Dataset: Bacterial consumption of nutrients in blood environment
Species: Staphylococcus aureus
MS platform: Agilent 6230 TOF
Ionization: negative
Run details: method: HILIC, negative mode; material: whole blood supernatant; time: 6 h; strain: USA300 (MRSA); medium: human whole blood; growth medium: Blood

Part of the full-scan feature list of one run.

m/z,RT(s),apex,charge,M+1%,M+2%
346.908,1396,1.2e4,-,-,-
460.868,1396,7.5e3,-,-,-
290.935,1397,1.1e4,-,-,-
352.917,1397,9.2e3,-,-,-
284.944,1397,7.1e3,-,-,-
276.927,1398,6.0e3,-,-,-
1021.619,1400,1.2e4,-,-,-
362.934,1400,9.3e3,-,-,-
374.903,1400,7.5e3,-,-,-
466.878,1400,7.3e3,-,-,-
90.134,1401,1.5e4,-,-,-
281.940,1401,1.2e4,-,-,-
196.946,1401,1.1e4,-,-,-
283.001,1401,7.0e3,-,-,-
582.833,1401,6.5e3,-,-,-
111.862,1402,1.3e4,-,-,-
1038.002,1403,1.0e4,-,-,-
528.848,1403,6.2e3,-,-,-
522.831,1404,8.0e3,-,-,-
352.913,1404,7.7e3,-,-,-
276.922,1404,7.1e3,-,-,-
338.899,1404,6.0e3,-,-,-
116.956,1405,6.7e3,-,-,-
362.882,1407,1.4e4,-,-,-
240.935,1407,1.0e4,-,-,-
444.892,1407,8.4e3,-,-,-
530.831,1407,7.5e3,-,-,-
489.882,1407,7.0e3,-,-,-
486.864,1407,6.6e3,-,-,-
486.870,1408,7.9e3,-,-,-
1035.792,1409,8.1e3,-,-,-
582.840,1410,6.2e3,-,-,-
90.131,1411,1.5e4,-,-,-
312.906,1412,7.1e3,-,-,-
470.869,1412,6.3e3,-,-,-
489.888,1413,7.5e3,-,-,-
436.878,1414,7.3e3,-,-,-
322.926,1414,6.9e3,-,-,-
362.887,1415,1.6e4,-,-,-
456.875,1415,6.0e3,-,-,-
209.957,1416,1.9e4,-,-,-
90.134,1417,1.5e4,-,-,-
414.884,1417,8.4e3,-,-,-
236.952,1417,7.2e3,-,-,-
466.872,1417,7.2e3,-,-,-
335.928,1418,6.2e3,-,-,-
352.917,1419,7.5e3,-,-,-
436.875,1419,6.9e3,-,-,-
434.871,1419,6.0e3,-,-,-
289.941,1420,1.0e4,-,-,-
360.887,1420,7.1e3,-,-,-
524.832,1420,6.7e3,-,-,-
534.856,1420,6.2e3,-,-,-
444.885,1421,8.4e3,-,-,-
116.949,1421,6.5e3,-,-,-
196.945,1422,1.0e4,-,-,-
268.968,1422,7.1e3,-,-,-
452.855,1422,6.3e3,-,-,-
1021.592,1423,1.2e4,-,-,-
335.924,1423,7.2e3,-,-,-
284.946,1423,6.9e3,-,-,-
195.939,1424,7.4e3,-,-,-
212.958,1426,1.5e4,-,-,-
338.900,1426,6.6e3,-,-,-
294.895,1428,8.1e3,-,-,-
352.912,1428,7.0e3,-,-,-
362.932,1430,8.2e3,-,-,-
544.837,1431,7.4e3,-,-,-
211.955,1432,9.5e3,-,-,-
356.912,1434,9.5e3,-,-,-
116.953,1434,6.2e3,-,-,-
